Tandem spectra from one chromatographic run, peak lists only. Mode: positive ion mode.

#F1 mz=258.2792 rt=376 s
mz 114.972 abundance 50
mz 116.076 abundance 63
mz 127.038 abundance 76
mz 131.017 abundance 54
mz 141.036 abundance 51
mz 168.063 abundance 50
mz 182.021 abundance 53
mz 189.074 abundance 87
mz 189.170 abundance 54
mz 218.008 abundance 58
mz 225.123 abundance 59
mz 236.011 abundance 78
mz 256.264 abundance 107
mz 258.279 abundance 1000

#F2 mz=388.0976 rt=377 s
mz 352.121 abundance 1000
mz 353.123 abundance 293
mz 354.117 abundance 528
mz 355.124 abundance 61
mz 385.067 abundance 59
mz 385.297 abundance 47
mz 386.062 abundance 883
mz 388.097 abundance 922

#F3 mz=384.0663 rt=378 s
mz 140.144 abundance 23
mz 156.982 abundance 22
mz 165.076 abundance 30
mz 166.077 abundance 23
mz 196.065 abundance 39
mz 248.123 abundance 25
mz 302.177 abundance 22
mz 304.843 abundance 23
mz 321.165 abundance 24
mz 332.121 abundance 27
mz 348.103 abundance 39
mz 352.125 abundance 121
mz 367.068 abundance 45
mz 384.066 abundance 1000

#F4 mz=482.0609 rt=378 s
mz 125.132 abundance 54
mz 257.017 abundance 57
mz 384.072 abundance 95
mz 386.060 abundance 69
mz 403.066 abundance 57
mz 411.057 abundance 58
mz 444.088 abundance 485
mz 444.142 abundance 82
mz 445.090 abundance 104
mz 446.083 abundance 483
mz 447.084 abundance 144
mz 448.080 abundance 219
mz 480.062 abundance 974
mz 482.060 abundance 1000

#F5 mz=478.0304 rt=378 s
mz 151.039 abundance 153
mz 191.001 abundance 147
mz 194.055 abundance 260
mz 305.072 abundance 158
mz 316.138 abundance 150
mz 398.060 abundance 226
mz 422.048 abundance 141
mz 442.062 abundance 277
mz 444.085 abundance 477
mz 445.090 abundance 203
mz 446.083 abundance 240
mz 467.301 abundance 158
mz 476.033 abundance 746
mz 478.028 abundance 1000

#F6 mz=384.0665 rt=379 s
mz 182.051 abundance 9
mz 283.113 abundance 8
mz 323.234 abundance 8
mz 330.106 abundance 8
mz 331.128 abundance 8
mz 335.233 abundance 8
mz 346.100 abundance 14
mz 348.088 abundance 14
mz 349.098 abundance 8
mz 352.120 abundance 25
mz 364.077 abundance 8
mz 365.066 abundance 8
mz 368.071 abundance 8
mz 384.067 abundance 1000

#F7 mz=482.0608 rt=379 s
mz 124.081 abundance 67
mz 164.039 abundance 62
mz 248.789 abundance 60
mz 384.068 abundance 78
mz 386.062 abundance 101
mz 432.683 abundance 58
mz 444.087 abundance 249
mz 445.088 abundance 70
mz 446.082 abundance 426
mz 447.086 abundance 75
mz 448.086 abundance 188
mz 480.063 abundance 750
mz 480.188 abundance 62
mz 482.060 abundance 1000

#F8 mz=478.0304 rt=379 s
mz 105.071 abundance 180
mz 130.010 abundance 156
mz 162.988 abundance 163
mz 164.075 abundance 166
mz 185.114 abundance 156
mz 211.067 abundance 177
mz 220.022 abundance 159
mz 374.156 abundance 191
mz 400.369 abundance 159
mz 444.085 abundance 597
mz 445.081 abundance 258
mz 446.085 abundance 534
mz 476.034 abundance 738
mz 478.032 abundance 1000

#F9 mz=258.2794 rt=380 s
mz 97.100 abundance 43
mz 128.068 abundance 56
mz 145.164 abundance 53
mz 162.141 abundance 55
mz 172.988 abundance 45
mz 189.050 abundance 72
mz 195.121 abundance 46
mz 196.087 abundance 46
mz 207.173 abundance 71
mz 218.069 abundance 56
mz 227.079 abundance 55
mz 254.986 abundance 62
mz 256.262 abundance 45
mz 258.279 abundance 1000

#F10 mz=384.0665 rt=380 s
mz 118.070 abundance 13
mz 160.062 abundance 8
mz 167.095 abundance 9
mz 198.054 abundance 8
mz 272.036 abundance 8
mz 272.298 abundance 9
mz 316.900 abundance 10
mz 328.101 abundance 9
mz 348.124 abundance 14
mz 351.119 abundance 9
mz 352.117 abundance 18
mz 368.003 abundance 9
mz 376.365 abundance 10
mz 384.066 abundance 1000

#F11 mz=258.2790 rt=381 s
mz 96.021 abundance 56
mz 97.989 abundance 56
mz 103.051 abundance 45
mz 120.094 abundance 54
mz 155.142 abundance 47
mz 159.116 abundance 46
mz 208.065 abundance 51
mz 212.016 abundance 46
mz 214.921 abundance 57
mz 216.099 abundance 63
mz 240.271 abundance 48
mz 256.265 abundance 51
mz 256.301 abundance 48
mz 258.279 abundance 1000

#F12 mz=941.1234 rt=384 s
mz 201.116 abundance 120
mz 444.085 abundance 462
mz 445.090 abundance 185
mz 446.085 abundance 415
mz 448.081 abundance 115
mz 478.048 abundance 152
mz 479.050 abundance 162
mz 480.051 abundance 1000
mz 481.065 abundance 321
mz 482.056 abundance 982
mz 483.064 abundance 282
mz 484.057 abundance 460
mz 485.060 abundance 302
mz 486.060 abundance 200

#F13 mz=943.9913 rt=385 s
mz 444.086 abundance 85
mz 446.089 abundance 179
mz 448.080 abundance 210
mz 480.056 abundance 359
mz 481.041 abundance 213
mz 481.058 abundance 172
mz 482.060 abundance 1000
mz 483.058 abundance 339
mz 484.058 abundance 705
mz 485.054 abundance 193
mz 486.056 abundance 249
mz 487.073 abundance 100
mz 897.839 abundance 93
mz 943.991 abundance 641

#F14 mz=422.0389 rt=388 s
mz 99.042 abundance 85
mz 335.184 abundance 95
mz 384.068 abundance 625
mz 385.066 abundance 267
mz 386.064 abundance 829
mz 387.068 abundance 126
mz 388.072 abundance 160
mz 389.081 abundance 90
mz 392.232 abundance 99
mz 419.184 abundance 126
mz 419.278 abundance 1000
mz 420.192 abundance 146
mz 420.282 abundance 352
mz 422.038 abundance 86

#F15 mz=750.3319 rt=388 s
mz 222.109 abundance 100
mz 228.104 abundance 86
mz 242.102 abundance 129
mz 353.248 abundance 89
mz 354.174 abundance 86
mz 419.177 abundance 231
mz 424.046 abundance 91
mz 639.258 abundance 112
mz 641.268 abundance 138
mz 665.283 abundance 191
mz 667.284 abundance 91
mz 711.966 abundance 103
mz 715.373 abundance 122
mz 750.336 abundance 1000

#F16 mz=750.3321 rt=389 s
mz 168.035 abundance 101
mz 256.310 abundance 85
mz 319.214 abundance 98
mz 419.177 abundance 127
mz 554.215 abundance 106
mz 563.282 abundance 98
mz 573.254 abundance 98
mz 639.265 abundance 101
mz 641.257 abundance 93
mz 665.282 abundance 248
mz 666.273 abundance 115
mz 667.280 abundance 159
mz 711.956 abundance 101
mz 750.334 abundance 1000

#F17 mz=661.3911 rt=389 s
mz 134.097 abundance 54
mz 250.180 abundance 51
mz 251.136 abundance 47
mz 268.822 abundance 46
mz 331.234 abundance 43
mz 388.826 abundance 46
mz 390.252 abundance 43
mz 425.215 abundance 48
mz 433.500 abundance 49
mz 451.254 abundance 51
mz 548.307 abundance 139
mz 549.313 abundance 84
mz 550.325 abundance 68
mz 661.391 abundance 1000

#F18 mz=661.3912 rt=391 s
mz 173.101 abundance 20
mz 208.099 abundance 23
mz 301.149 abundance 23
mz 433.241 abundance 47
mz 451.254 abundance 28
mz 520.200 abundance 19
mz 521.266 abundance 21
mz 548.307 abundance 108
mz 549.309 abundance 22
mz 613.320 abundance 19
mz 628.335 abundance 19
mz 641.756 abundance 19
mz 658.371 abundance 20
mz 661.393 abundance 1000

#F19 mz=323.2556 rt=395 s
mz 113.108 abundance 49
mz 186.156 abundance 59
mz 217.133 abundance 48
mz 222.973 abundance 47
mz 224.995 abundance 47
mz 231.078 abundance 50
mz 244.289 abundance 63
mz 246.990 abundance 53
mz 266.250 abundance 82
mz 281.181 abundance 55
mz 285.280 abundance 122
mz 292.234 abundance 51
mz 301.002 abundance 53
mz 323.257 abundance 1000

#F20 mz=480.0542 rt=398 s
mz 183.126 abundance 109
mz 232.129 abundance 100
mz 256.179 abundance 92
mz 270.318 abundance 151
mz 355.035 abundance 99
mz 408.148 abundance 99
mz 413.227 abundance 122
mz 417.237 abundance 121
mz 444.086 abundance 966
mz 445.090 abundance 367
mz 446.082 abundance 944
mz 447.083 abundance 143
mz 448.080 abundance 134
mz 478.047 abundance 1000

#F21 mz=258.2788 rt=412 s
mz 152.939 abundance 26
mz 169.159 abundance 24
mz 177.077 abundance 28
mz 178.122 abundance 26
mz 181.981 abundance 27
mz 188.061 abundance 22
mz 189.160 abundance 22
mz 194.105 abundance 24
mz 197.998 abundance 26
mz 225.010 abundance 25
mz 239.152 abundance 25
mz 243.167 abundance 24
mz 256.263 abundance 51
mz 258.280 abundance 1000

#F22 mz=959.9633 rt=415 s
mz 226.955 abundance 94
mz 295.941 abundance 74
mz 332.913 abundance 69
mz 401.203 abundance 73
mz 409.300 abundance 69
mz 550.857 abundance 76
mz 644.851 abundance 71
mz 711.817 abundance 76
mz 812.798 abundance 80
mz 887.292 abundance 71
mz 898.532 abundance 83
mz 944.475 abundance 76
mz 957.993 abundance 110
mz 959.964 abundance 1000

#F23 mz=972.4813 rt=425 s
mz 288.919 abundance 105
mz 359.160 abundance 129
mz 537.222 abundance 115
mz 583.200 abundance 141
mz 613.305 abundance 97
mz 621.263 abundance 161
mz 653.277 abundance 100
mz 703.333 abundance 93
mz 735.342 abundance 128
mz 753.368 abundance 90
mz 754.382 abundance 121
mz 968.518 abundance 119
mz 970.527 abundance 97
mz 972.482 abundance 1000

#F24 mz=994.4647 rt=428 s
mz 172.031 abundance 66
mz 499.364 abundance 64
mz 554.802 abundance 74
mz 673.339 abundance 66
mz 674.298 abundance 63
mz 675.256 abundance 77
mz 719.851 abundance 68
mz 775.356 abundance 496
mz 776.356 abundance 130
mz 777.361 abundance 135
mz 790.864 abundance 71
mz 809.934 abundance 66
mz 961.943 abundance 74
mz 994.467 abundance 1000

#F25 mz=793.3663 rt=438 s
mz 226.951 abundance 107
mz 330.944 abundance 64
mz 333.196 abundance 60
mz 349.166 abundance 60
mz 356.279 abundance 72
mz 358.165 abundance 74
mz 390.247 abundance 68
mz 476.805 abundance 60
mz 583.102 abundance 90
mz 634.100 abundance 66
mz 691.302 abundance 119
mz 692.287 abundance 91
mz 720.822 abundance 59
mz 793.366 abundance 1000

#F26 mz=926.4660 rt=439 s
mz 677.972 abundance 70
mz 789.983 abundance 92
mz 791.009 abundance 47
mz 922.009 abundance 1000
mz 923.011 abundance 568
mz 924.019 abundance 146

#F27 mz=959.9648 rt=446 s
mz 198.004 abundance 66
mz 212.251 abundance 57
mz 226.951 abundance 57
mz 262.183 abundance 56
mz 436.085 abundance 60
mz 547.611 abundance 73
mz 719.350 abundance 62
mz 844.669 abundance 58
mz 866.253 abundance 73
mz 875.721 abundance 57
mz 893.699 abundance 58
mz 903.268 abundance 70
mz 957.989 abundance 107
mz 959.967 abundance 1000

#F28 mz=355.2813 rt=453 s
mz 100.083 abundance 46
mz 142.135 abundance 40
mz 220.938 abundance 45
mz 267.170 abundance 45
mz 275.890 abundance 41
mz 303.183 abundance 67
mz 318.319 abundance 41
mz 334.269 abundance 43
mz 335.286 abundance 41
mz 336.298 abundance 73
mz 352.317 abundance 43
mz 353.196 abundance 44
mz 353.301 abundance 209
mz 355.282 abundance 1000

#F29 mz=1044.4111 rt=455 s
mz 152.118 abundance 84
mz 294.948 abundance 82
mz 418.112 abundance 73
mz 615.372 abundance 72
mz 640.864 abundance 82
mz 696.811 abundance 73
mz 909.218 abundance 73
mz 918.375 abundance 96
mz 932.430 abundance 82
mz 964.433 abundance 138
mz 965.414 abundance 94
mz 1026.417 abundance 144
mz 1027.419 abundance 130
mz 1044.410 abundance 1000

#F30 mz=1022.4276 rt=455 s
mz 202.105 abundance 164
mz 246.009 abundance 118
mz 377.175 abundance 134
mz 391.255 abundance 161
mz 422.187 abundance 132
mz 526.215 abundance 109
mz 554.167 abundance 152
mz 604.196 abundance 232
mz 852.287 abundance 109
mz 924.408 abundance 141
mz 944.982 abundance 134
mz 991.399 abundance 143
mz 1004.388 abundance 130
mz 1022.435 abundance 1000

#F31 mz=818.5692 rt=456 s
mz 266.085 abundance 10
mz 268.097 abundance 44
mz 362.930 abundance 6
mz 489.979 abundance 7
mz 524.310 abundance 6
mz 542.327 abundance 78
mz 543.329 abundance 29
mz 547.327 abundance 6
mz 724.183 abundance 5
mz 815.137 abundance 5
mz 815.235 abundance 5
mz 815.517 abundance 10
mz 816.519 abundance 12
mz 818.571 abundance 1000

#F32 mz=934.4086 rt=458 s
mz 107.978 abundance 20
mz 270.979 abundance 20
mz 304.975 abundance 23
mz 659.266 abundance 29
mz 734.306 abundance 22
mz 833.367 abundance 22
mz 834.350 abundance 30
mz 872.411 abundance 43
mz 884.379 abundance 25
mz 916.406 abundance 50
mz 917.387 abundance 28
mz 918.400 abundance 23
mz 932.633 abundance 32
mz 934.409 abundance 1000

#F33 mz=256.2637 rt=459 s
mz 75.924 abundance 7
mz 110.909 abundance 11
mz 163.034 abundance 10
mz 173.177 abundance 8
mz 186.183 abundance 8
mz 195.915 abundance 8
mz 201.181 abundance 9
mz 212.124 abundance 8
mz 215.029 abundance 10
mz 237.180 abundance 8
mz 238.257 abundance 8
mz 239.147 abundance 8
mz 243.021 abundance 7
mz 256.264 abundance 1000

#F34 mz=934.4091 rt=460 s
mz 158.958 abundance 119
mz 301.205 abundance 65
mz 362.927 abundance 76
mz 420.353 abundance 69
mz 430.938 abundance 66
mz 472.889 abundance 63
mz 733.306 abundance 112
mz 734.321 abundance 65
mz 764.251 abundance 65
mz 890.367 abundance 63
mz 892.730 abundance 67
mz 916.374 abundance 87
mz 917.406 abundance 80
mz 934.406 abundance 1000

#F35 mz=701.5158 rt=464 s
mz 226.954 abundance 66
mz 232.135 abundance 57
mz 252.200 abundance 61
mz 308.160 abundance 56
mz 360.864 abundance 52
mz 362.942 abundance 60
mz 369.300 abundance 57
mz 430.911 abundance 54
mz 533.277 abundance 52
mz 590.218 abundance 56
mz 649.336 abundance 58
mz 657.200 abundance 52
mz 698.493 abundance 62
mz 701.516 abundance 1000

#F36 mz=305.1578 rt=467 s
mz 113.055 abundance 60
mz 141.126 abundance 53
mz 149.021 abundance 76
mz 167.942 abundance 58
mz 170.014 abundance 57
mz 189.086 abundance 51
mz 209.111 abundance 54
mz 212.863 abundance 55
mz 220.937 abundance 57
mz 271.196 abundance 63
mz 284.162 abundance 87
mz 303.126 abundance 54
mz 303.191 abundance 66
mz 305.158 abundance 1000

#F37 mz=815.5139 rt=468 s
mz 226.952 abundance 235
mz 256.998 abundance 206
mz 259.945 abundance 193
mz 266.084 abundance 206
mz 268.091 abundance 252
mz 368.106 abundance 210
mz 371.297 abundance 202
mz 400.234 abundance 185
mz 454.241 abundance 206
mz 542.324 abundance 1000
mz 743.804 abundance 189
mz 768.271 abundance 244
mz 803.784 abundance 181
mz 815.524 abundance 298

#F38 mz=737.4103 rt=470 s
mz 137.091 abundance 60
mz 163.113 abundance 84
mz 226.949 abundance 118
mz 321.130 abundance 65
mz 469.937 abundance 77
mz 480.908 abundance 50
mz 665.459 abundance 149
mz 666.457 abundance 63
mz 667.457 abundance 56
mz 701.428 abundance 111
mz 702.443 abundance 118
mz 702.860 abundance 60
mz 704.443 abundance 70
mz 737.413 abundance 1000

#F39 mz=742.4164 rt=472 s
mz 131.085 abundance 111
mz 352.885 abundance 116
mz 423.173 abundance 118
mz 610.267 abundance 122
mz 666.493 abundance 116
mz 667.476 abundance 443
mz 668.477 abundance 361
mz 701.429 abundance 158
mz 703.439 abundance 140
mz 704.450 abundance 151
mz 705.441 abundance 131
mz 706.456 abundance 131
mz 739.422 abundance 1000
mz 740.424 abundance 804

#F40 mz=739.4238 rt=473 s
mz 220.938 abundance 35
mz 226.954 abundance 48
mz 385.284 abundance 34
mz 667.476 abundance 180
mz 668.472 abundance 136
mz 669.483 abundance 43
mz 701.431 abundance 72
mz 702.430 abundance 36
mz 703.447 abundance 90
mz 704.459 abundance 66
mz 705.448 abundance 36
mz 735.472 abundance 54
mz 737.417 abundance 141
mz 739.427 abundance 1000

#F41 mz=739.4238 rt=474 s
mz 109.064 abundance 33
mz 115.111 abundance 40
mz 169.123 abundance 55
mz 247.164 abundance 38
mz 441.271 abundance 33
mz 481.364 abundance 60
mz 667.474 abundance 163
mz 668.474 abundance 82
mz 701.426 abundance 78
mz 702.438 abundance 37
mz 703.448 abundance 76
mz 704.424 abundance 36
mz 737.412 abundance 520
mz 739.425 abundance 1000

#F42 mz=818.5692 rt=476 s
mz 226.956 abundance 235
mz 362.927 abundance 97
mz 373.179 abundance 91
mz 433.885 abundance 93
mz 481.152 abundance 101
mz 498.897 abundance 108
mz 542.322 abundance 175
mz 543.319 abundance 141
mz 702.892 abundance 91
mz 756.297 abundance 91
mz 815.522 abundance 123
mz 816.387 abundance 102
mz 816.554 abundance 352
mz 818.568 abundance 1000

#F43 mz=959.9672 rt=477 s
mz 90.973 abundance 111
mz 93.072 abundance 100
mz 149.094 abundance 116
mz 158.963 abundance 118
mz 226.949 abundance 207
mz 247.134 abundance 116
mz 366.907 abundance 107
mz 764.193 abundance 116
mz 840.439 abundance 105
mz 851.379 abundance 102
mz 890.352 abundance 107
mz 915.782 abundance 134
mz 957.996 abundance 211
mz 959.963 abundance 1000

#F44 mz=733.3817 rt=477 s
mz 142.049 abundance 56
mz 159.051 abundance 52
mz 208.065 abundance 53
mz 226.952 abundance 89
mz 251.202 abundance 55
mz 302.010 abundance 59
mz 337.270 abundance 55
mz 356.901 abundance 63
mz 543.306 abundance 56
mz 624.762 abundance 57
mz 637.266 abundance 52
mz 701.427 abundance 91
mz 703.419 abundance 62
mz 733.381 abundance 1000

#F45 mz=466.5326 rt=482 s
mz 115.053 abundance 88
mz 120.066 abundance 80
mz 129.022 abundance 84
mz 212.167 abundance 80
mz 212.892 abundance 82
mz 259.913 abundance 92
mz 282.170 abundance 75
mz 329.833 abundance 75
mz 386.823 abundance 75
mz 408.076 abundance 75
mz 463.289 abundance 90
mz 463.784 abundance 94
mz 464.264 abundance 92
mz 466.533 abundance 1000

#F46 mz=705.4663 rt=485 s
mz 191.106 abundance 39
mz 226.947 abundance 44
mz 242.922 abundance 48
mz 288.919 abundance 32
mz 297.003 abundance 40
mz 362.923 abundance 41
mz 378.817 abundance 31
mz 418.955 abundance 31
mz 430.917 abundance 37
mz 575.835 abundance 38
mz 601.293 abundance 35
mz 658.369 abundance 36
mz 670.495 abundance 40
mz 705.466 abundance 1000

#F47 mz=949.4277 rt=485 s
mz 155.031 abundance 146
mz 226.948 abundance 287
mz 348.164 abundance 115
mz 515.092 abundance 144
mz 673.286 abundance 118
mz 686.838 abundance 113
mz 848.340 abundance 162
mz 862.917 abundance 121
mz 872.068 abundance 113
mz 886.424 abundance 233
mz 930.414 abundance 151
mz 944.975 abundance 154
mz 946.005 abundance 190
mz 949.423 abundance 1000

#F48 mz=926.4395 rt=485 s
mz 277.079 abundance 43
mz 409.197 abundance 80
mz 566.963 abundance 60
mz 657.972 abundance 74
mz 677.974 abundance 60
mz 707.320 abundance 50
mz 756.259 abundance 44
mz 790.996 abundance 122
mz 791.049 abundance 58
mz 878.407 abundance 58
mz 922.008 abundance 1000
mz 923.011 abundance 672
mz 924.028 abundance 135
mz 926.443 abundance 245

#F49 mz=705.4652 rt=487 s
mz 115.077 abundance 66
mz 226.948 abundance 61
mz 228.962 abundance 54
mz 337.233 abundance 51
mz 356.089 abundance 53
mz 362.931 abundance 68
mz 379.798 abundance 55
mz 431.914 abundance 51
mz 540.522 abundance 56
mz 541.267 abundance 52
mz 625.022 abundance 55
mz 635.203 abundance 52
mz 703.214 abundance 59
mz 705.465 abundance 1000

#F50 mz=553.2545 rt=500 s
mz 120.088 abundance 59
mz 199.123 abundance 63
mz 346.036 abundance 59
mz 352.908 abundance 76
mz 353.140 abundance 63
mz 480.659 abundance 69
mz 492.314 abundance 65
mz 519.982 abundance 73
mz 528.984 abundance 60
mz 536.628 abundance 63
mz 550.618 abundance 87
mz 550.829 abundance 69
mz 551.356 abundance 206
mz 553.254 abundance 1000

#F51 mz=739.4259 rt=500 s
mz 157.044 abundance 52
mz 313.969 abundance 55
mz 398.890 abundance 63
mz 536.905 abundance 53
mz 591.301 abundance 57
mz 668.473 abundance 56
mz 703.451 abundance 582
mz 704.448 abundance 261
mz 705.453 abundance 153
mz 706.447 abundance 82
mz 707.441 abundance 77
mz 735.388 abundance 53
mz 737.421 abundance 70
mz 739.427 abundance 1000

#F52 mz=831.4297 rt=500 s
mz 142.047 abundance 67
mz 218.925 abundance 67
mz 249.197 abundance 70
mz 282.297 abundance 74
mz 318.109 abundance 65
mz 420.117 abundance 76
mz 457.126 abundance 67
mz 485.791 abundance 71
mz 531.289 abundance 74
mz 637.543 abundance 70
mz 694.638 abundance 76
mz 759.478 abundance 81
mz 796.449 abundance 88
mz 831.430 abundance 1000

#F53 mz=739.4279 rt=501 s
mz 143.061 abundance 6
mz 195.138 abundance 7
mz 213.063 abundance 10
mz 527.293 abundance 7
mz 667.479 abundance 7
mz 703.449 abundance 153
mz 704.456 abundance 90
mz 705.450 abundance 57
mz 706.449 abundance 18
mz 736.527 abundance 6
mz 739.429 abundance 1000

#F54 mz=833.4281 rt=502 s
mz 195.122 abundance 87
mz 226.951 abundance 299
mz 249.023 abundance 84
mz 379.957 abundance 91
mz 473.478 abundance 86
mz 553.254 abundance 114
mz 560.861 abundance 91
mz 639.293 abundance 79
mz 759.474 abundance 153
mz 797.443 abundance 91
mz 829.284 abundance 79
mz 831.214 abundance 82
mz 831.430 abundance 924
mz 833.428 abundance 1000

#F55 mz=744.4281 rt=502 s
mz 703.445 abundance 107
mz 704.457 abundance 142
mz 705.450 abundance 214
mz 706.454 abundance 112
mz 707.452 abundance 69
mz 740.432 abundance 248
mz 741.426 abundance 1000
mz 742.429 abundance 519
mz 744.429 abundance 111

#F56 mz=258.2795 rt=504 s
mz 116.931 abundance 35
mz 123.116 abundance 39
mz 131.003 abundance 34
mz 135.062 abundance 47
mz 136.116 abundance 35
mz 155.182 abundance 37
mz 175.782 abundance 32
mz 208.982 abundance 33
mz 218.119 abundance 36
mz 240.138 abundance 35
mz 240.265 abundance 61
mz 256.265 abundance 53
mz 256.302 abundance 101
mz 258.278 abundance 1000

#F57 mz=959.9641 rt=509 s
mz 133.084 abundance 78
mz 187.031 abundance 64
mz 217.127 abundance 61
mz 226.951 abundance 146
mz 328.905 abundance 66
mz 430.934 abundance 64
mz 505.158 abundance 64
mz 553.204 abundance 64
mz 576.762 abundance 64
mz 675.261 abundance 64
mz 806.867 abundance 66
mz 894.806 abundance 70
mz 915.313 abundance 69
mz 959.965 abundance 1000

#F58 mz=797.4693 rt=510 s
mz 158.963 abundance 37
mz 203.145 abundance 25
mz 226.951 abundance 37
mz 337.240 abundance 24
mz 366.279 abundance 24
mz 761.492 abundance 178
mz 762.491 abundance 164
mz 763.488 abundance 74
mz 764.482 abundance 34
mz 778.609 abundance 24
mz 780.499 abundance 24
mz 780.927 abundance 24
mz 793.478 abundance 24
mz 797.469 abundance 1000

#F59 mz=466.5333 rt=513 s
mz 156.076 abundance 47
mz 207.099 abundance 47
mz 218.946 abundance 47
mz 242.283 abundance 64
mz 245.170 abundance 59
mz 259.144 abundance 46
mz 271.324 abundance 46
mz 320.798 abundance 48
mz 390.106 abundance 57
mz 423.464 abundance 49
mz 463.214 abundance 48
mz 463.272 abundance 53
mz 463.775 abundance 80
mz 466.534 abundance 1000

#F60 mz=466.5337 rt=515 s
mz 208.013 abundance 46
mz 275.196 abundance 45
mz 316.234 abundance 40
mz 382.268 abundance 56
mz 385.290 abundance 72
mz 415.260 abundance 42
mz 419.872 abundance 42
mz 431.356 abundance 40
mz 448.145 abundance 40
mz 463.291 abundance 56
mz 463.779 abundance 53
mz 464.292 abundance 66
mz 464.796 abundance 64
mz 466.533 abundance 1000

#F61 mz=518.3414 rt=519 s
mz 188.105 abundance 85
mz 254.145 abundance 79
mz 338.847 abundance 83
mz 417.258 abundance 79
mz 417.742 abundance 79
mz 480.481 abundance 161
mz 487.261 abundance 92
mz 498.488 abundance 170
mz 498.609 abundance 96
mz 507.508 abundance 106
mz 507.846 abundance 91
mz 515.397 abundance 401
mz 516.396 abundance 318
mz 518.345 abundance 1000

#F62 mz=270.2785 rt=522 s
mz 115.072 abundance 21
mz 160.122 abundance 33
mz 185.125 abundance 29
mz 188.917 abundance 21
mz 200.135 abundance 24
mz 204.136 abundance 21
mz 226.128 abundance 24
mz 226.799 abundance 25
mz 228.228 abundance 23
mz 231.175 abundance 22
mz 241.847 abundance 22
mz 248.165 abundance 26
mz 259.174 abundance 25
mz 270.279 abundance 1000

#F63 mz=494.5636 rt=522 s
mz 115.011 abundance 79
mz 142.952 abundance 92
mz 158.966 abundance 94
mz 166.088 abundance 81
mz 189.130 abundance 84
mz 226.947 abundance 81
mz 232.135 abundance 83
mz 288.924 abundance 99
mz 326.894 abundance 86
mz 415.325 abundance 141
mz 423.280 abundance 88
mz 457.313 abundance 119
mz 492.572 abundance 86
mz 494.562 abundance 1000

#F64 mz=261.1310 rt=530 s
mz 129.991 abundance 32
mz 154.048 abundance 34
mz 175.110 abundance 30
mz 188.985 abundance 35
mz 198.147 abundance 31
mz 220.143 abundance 37
mz 225.171 abundance 34
mz 231.126 abundance 42
mz 245.226 abundance 32
mz 258.282 abundance 47
mz 259.081 abundance 72
mz 259.120 abundance 50
mz 259.283 abundance 135
mz 261.131 abundance 1000

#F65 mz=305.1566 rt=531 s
mz 114.090 abundance 56
mz 142.061 abundance 60
mz 159.126 abundance 53
mz 193.103 abundance 54
mz 202.009 abundance 63
mz 220.938 abundance 53
mz 238.946 abundance 54
mz 247.131 abundance 55
mz 250.087 abundance 49
mz 257.880 abundance 49
mz 276.713 abundance 55
mz 303.105 abundance 83
mz 303.144 abundance 70
mz 305.158 abundance 1000

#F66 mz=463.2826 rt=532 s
mz 188.102 abundance 500
mz 220.941 abundance 549
mz 242.286 abundance 1000
mz 272.936 abundance 431
mz 277.098 abundance 431
mz 287.203 abundance 412
mz 327.927 abundance 412
mz 335.135 abundance 431
mz 365.247 abundance 392
mz 430.794 abundance 480
mz 460.276 abundance 471
mz 460.904 abundance 461
mz 461.263 abundance 402
mz 461.293 abundance 402

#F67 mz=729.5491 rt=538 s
mz 162.950 abundance 70
mz 184.887 abundance 88
mz 226.952 abundance 72
mz 230.919 abundance 67
mz 270.973 abundance 72
mz 353.223 abundance 67
mz 413.283 abundance 70
mz 640.366 abundance 81
mz 661.007 abundance 69
mz 685.395 abundance 77
mz 691.374 abundance 79
mz 694.822 abundance 77
mz 727.463 abundance 203
mz 729.543 abundance 1000

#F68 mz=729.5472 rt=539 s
mz 113.064 abundance 54
mz 123.074 abundance 49
mz 220.937 abundance 52
mz 226.954 abundance 55
mz 247.225 abundance 62
mz 302.084 abundance 62
mz 397.325 abundance 50
mz 420.807 abundance 56
mz 545.155 abundance 54
mz 606.787 abundance 63
mz 662.200 abundance 53
mz 727.272 abundance 54
mz 727.463 abundance 137
mz 729.546 abundance 1000

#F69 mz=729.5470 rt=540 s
mz 99.991 abundance 37
mz 218.849 abundance 32
mz 226.951 abundance 66
mz 285.244 abundance 37
mz 288.931 abundance 38
mz 294.941 abundance 30
mz 382.222 abundance 32
mz 385.978 abundance 35
mz 397.336 abundance 47
mz 433.135 abundance 30
mz 523.123 abundance 30
mz 546.587 abundance 32
mz 727.456 abundance 187
mz 729.545 abundance 1000

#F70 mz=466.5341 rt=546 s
mz 98.975 abundance 43
mz 113.019 abundance 47
mz 122.100 abundance 43
mz 214.251 abundance 45
mz 248.246 abundance 46
mz 311.137 abundance 38
mz 347.304 abundance 43
mz 350.173 abundance 44
mz 362.730 abundance 44
mz 382.743 abundance 42
mz 427.356 abundance 66
mz 437.187 abundance 42
mz 463.268 abundance 68
mz 466.535 abundance 1000

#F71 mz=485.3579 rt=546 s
mz 215.097 abundance 120
mz 220.102 abundance 85
mz 265.954 abundance 78
mz 283.190 abundance 104
mz 295.198 abundance 89
mz 319.136 abundance 74
mz 356.905 abundance 106
mz 406.133 abundance 74
mz 440.995 abundance 80
mz 481.572 abundance 78
mz 482.317 abundance 109
mz 482.549 abundance 174
mz 483.359 abundance 85
mz 485.358 abundance 1000

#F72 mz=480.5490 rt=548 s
mz 95.083 abundance 83
mz 140.069 abundance 83
mz 185.047 abundance 97
mz 208.074 abundance 103
mz 243.291 abundance 87
mz 256.303 abundance 97
mz 257.308 abundance 87
mz 288.916 abundance 107
mz 343.129 abundance 77
mz 373.313 abundance 99
mz 410.988 abundance 77
mz 438.203 abundance 83
mz 445.375 abundance 101
mz 480.545 abundance 1000

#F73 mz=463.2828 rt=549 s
mz 95.056 abundance 631
mz 133.991 abundance 678
mz 134.099 abundance 571
mz 135.115 abundance 619
mz 155.068 abundance 548
mz 177.088 abundance 559
mz 193.122 abundance 678
mz 194.938 abundance 678
mz 242.277 abundance 548
mz 265.082 abundance 559
mz 273.169 abundance 571
mz 343.334 abundance 619
mz 460.340 abundance 607
mz 461.282 abundance 1000

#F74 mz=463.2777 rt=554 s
mz 149.036 abundance 513
mz 242.285 abundance 1000
mz 287.149 abundance 500
mz 307.186 abundance 552
mz 332.223 abundance 513
mz 346.762 abundance 526
mz 371.240 abundance 658
mz 395.285 abundance 763
mz 396.104 abundance 579
mz 410.339 abundance 605
mz 426.381 abundance 540
mz 430.278 abundance 763
mz 461.263 abundance 921
mz 463.278 abundance 618

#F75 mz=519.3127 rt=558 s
mz 166.087 abundance 398
mz 172.039 abundance 425
mz 230.114 abundance 425
mz 248.716 abundance 381
mz 270.321 abundance 682
mz 335.044 abundance 398
mz 371.242 abundance 584
mz 430.306 abundance 628
mz 479.271 abundance 690
mz 485.791 abundance 708
mz 498.484 abundance 549
mz 517.366 abundance 912
mz 517.489 abundance 460
mz 519.320 abundance 1000

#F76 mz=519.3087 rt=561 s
mz 184.890 abundance 267
mz 220.933 abundance 297
mz 226.949 abundance 455
mz 284.293 abundance 249
mz 287.163 abundance 267
mz 315.201 abundance 260
mz 429.283 abundance 418
mz 444.278 abundance 267
mz 474.873 abundance 255
mz 494.653 abundance 267
mz 515.197 abundance 273
mz 516.510 abundance 370
mz 517.342 abundance 1000
mz 519.306 abundance 358

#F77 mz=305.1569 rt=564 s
mz 111.077 abundance 47
mz 189.094 abundance 47
mz 207.213 abundance 42
mz 220.934 abundance 47
mz 245.073 abundance 49
mz 252.832 abundance 40
mz 269.893 abundance 47
mz 284.713 abundance 41
mz 292.220 abundance 57
mz 300.294 abundance 41
mz 301.209 abundance 42
mz 303.102 abundance 99
mz 303.135 abundance 107
mz 305.157 abundance 1000

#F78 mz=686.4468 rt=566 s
mz 155.122 abundance 82
mz 158.960 abundance 75
mz 226.954 abundance 256
mz 227.973 abundance 83
mz 288.920 abundance 122
mz 290.281 abundance 82
mz 383.304 abundance 73
mz 585.407 abundance 73
mz 649.493 abundance 77
mz 650.391 abundance 82
mz 683.434 abundance 295
mz 683.965 abundance 222
mz 684.461 abundance 325
mz 686.448 abundance 1000

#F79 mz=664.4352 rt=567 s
mz 132.983 abundance 70
mz 235.788 abundance 77
mz 275.206 abundance 75
mz 377.199 abundance 74
mz 419.256 abundance 97
mz 424.308 abundance 78
mz 441.262 abundance 80
mz 498.933 abundance 72
mz 579.494 abundance 78
mz 631.342 abundance 74
mz 661.449 abundance 124
mz 661.953 abundance 202
mz 662.456 abundance 238
mz 664.440 abundance 1000

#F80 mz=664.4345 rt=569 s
mz 158.967 abundance 63
mz 210.114 abundance 59
mz 226.957 abundance 75
mz 288.920 abundance 56
mz 300.981 abundance 63
mz 304.899 abundance 61
mz 401.936 abundance 62
mz 620.070 abundance 56
mz 660.981 abundance 57
mz 661.293 abundance 71
mz 661.497 abundance 96
mz 661.958 abundance 128
mz 662.453 abundance 121
mz 664.436 abundance 1000

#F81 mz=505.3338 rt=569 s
mz 77.090 abundance 115
mz 244.114 abundance 128
mz 270.145 abundance 141
mz 291.238 abundance 120
mz 367.746 abundance 152
mz 369.256 abundance 133
mz 427.216 abundance 149
mz 437.233 abundance 133
mz 465.289 abundance 123
mz 481.742 abundance 120
mz 502.351 abundance 251
mz 503.263 abundance 133
mz 503.294 abundance 203
mz 505.333 abundance 1000

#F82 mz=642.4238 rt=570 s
mz 173.156 abundance 75
mz 217.124 abundance 78
mz 311.126 abundance 78
mz 311.295 abundance 87
mz 336.262 abundance 115
mz 369.191 abundance 80
mz 371.132 abundance 80
mz 504.295 abundance 111
mz 507.276 abundance 76
mz 525.187 abundance 78
mz 583.251 abundance 89
mz 639.401 abundance 300
mz 640.410 abundance 165
mz 642.425 abundance 1000

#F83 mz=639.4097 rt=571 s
mz 177.114 abundance 556
mz 232.136 abundance 636
mz 254.135 abundance 556
mz 337.012 abundance 576
mz 337.038 abundance 849
mz 338.023 abundance 768
mz 393.086 abundance 737
mz 513.396 abundance 515
mz 556.242 abundance 636
mz 570.320 abundance 636
mz 631.917 abundance 626
mz 637.308 abundance 959
mz 637.404 abundance 808
mz 639.406 abundance 1000

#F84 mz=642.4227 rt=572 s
mz 158.966 abundance 40
mz 226.946 abundance 51
mz 377.280 abundance 42
mz 413.469 abundance 47
mz 448.204 abundance 48
mz 506.953 abundance 46
mz 510.852 abundance 45
mz 632.438 abundance 40
mz 634.902 abundance 40
mz 639.408 abundance 238
mz 639.947 abundance 172
mz 640.128 abundance 52
mz 640.435 abundance 167
mz 642.422 abundance 1000

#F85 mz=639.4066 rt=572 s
mz 161.134 abundance 367
mz 205.158 abundance 356
mz 226.953 abundance 339
mz 226.999 abundance 333
mz 278.208 abundance 288
mz 311.938 abundance 390
mz 377.203 abundance 299
mz 471.086 abundance 311
mz 561.441 abundance 316
mz 569.314 abundance 384
mz 571.958 abundance 373
mz 637.299 abundance 763
mz 637.376 abundance 548
mz 639.406 abundance 1000

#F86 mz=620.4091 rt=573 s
mz 221.137 abundance 40
mz 226.949 abundance 61
mz 488.893 abundance 49
mz 508.977 abundance 46
mz 553.368 abundance 44
mz 577.895 abundance 40
mz 604.878 abundance 41
mz 608.548 abundance 40
mz 609.419 abundance 70
mz 617.418 abundance 41
mz 617.929 abundance 118
mz 618.324 abundance 42
mz 618.443 abundance 127
mz 620.411 abundance 1000

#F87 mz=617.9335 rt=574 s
mz 154.039 abundance 746
mz 154.132 abundance 666
mz 186.126 abundance 778
mz 191.037 abundance 666
mz 216.925 abundance 682
mz 349.209 abundance 873
mz 351.060 abundance 714
mz 394.893 abundance 698
mz 459.943 abundance 857
mz 483.285 abundance 730
mz 609.412 abundance 825
mz 609.926 abundance 746
mz 614.334 abundance 698
mz 616.332 abundance 1000

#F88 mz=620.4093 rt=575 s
mz 196.157 abundance 37
mz 226.952 abundance 62
mz 281.007 abundance 34
mz 371.172 abundance 36
mz 418.315 abundance 45
mz 419.803 abundance 38
mz 447.897 abundance 34
mz 471.224 abundance 35
mz 476.914 abundance 34
mz 617.359 abundance 38
mz 617.470 abundance 40
mz 617.930 abundance 176
mz 618.427 abundance 224
mz 620.410 abundance 1000

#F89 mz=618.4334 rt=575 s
mz 133.091 abundance 1000
mz 213.105 abundance 489
mz 223.103 abundance 533
mz 230.927 abundance 556
mz 264.940 abundance 522
mz 275.196 abundance 489
mz 291.234 abundance 533
mz 371.163 abundance 566
mz 394.889 abundance 500
mz 456.331 abundance 978
mz 472.906 abundance 522
mz 573.369 abundance 478
mz 615.288 abundance 500
mz 616.383 abundance 478

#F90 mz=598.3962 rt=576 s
mz 120.988 abundance 61
mz 142.945 abundance 76
mz 226.947 abundance 71
mz 298.672 abundance 57
mz 310.849 abundance 59
mz 426.315 abundance 61
mz 463.301 abundance 61
mz 564.425 abundance 59
mz 567.863 abundance 59
mz 595.333 abundance 120
mz 595.384 abundance 138
mz 595.922 abundance 106
mz 596.372 abundance 200
mz 598.394 abundance 1000

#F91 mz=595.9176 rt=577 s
mz 144.092 abundance 696
mz 199.100 abundance 633
mz 211.122 abundance 658
mz 257.129 abundance 620
mz 377.211 abundance 658
mz 386.224 abundance 671
mz 438.895 abundance 620
mz 449.300 abundance 608
mz 451.235 abundance 658
mz 555.707 abundance 797
mz 560.310 abundance 646
mz 575.448 abundance 658
mz 587.906 abundance 772
mz 595.924 abundance 1000

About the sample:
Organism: Cyanobacteria
Acquired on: maXis
Study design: A library of chromatographic fractions from cyanobacteria collections was profiled by LC-MS/MS for molecular networking and natural product discovery. Runs are plate-well fractions plus DMSO and solvent blanks; no treatment comparison is designed.
Preparation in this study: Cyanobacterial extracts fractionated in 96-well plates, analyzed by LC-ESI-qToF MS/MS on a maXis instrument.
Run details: method: LC-ESI-qToF MS/MS, maXis
Dataset: Cyanobacteria
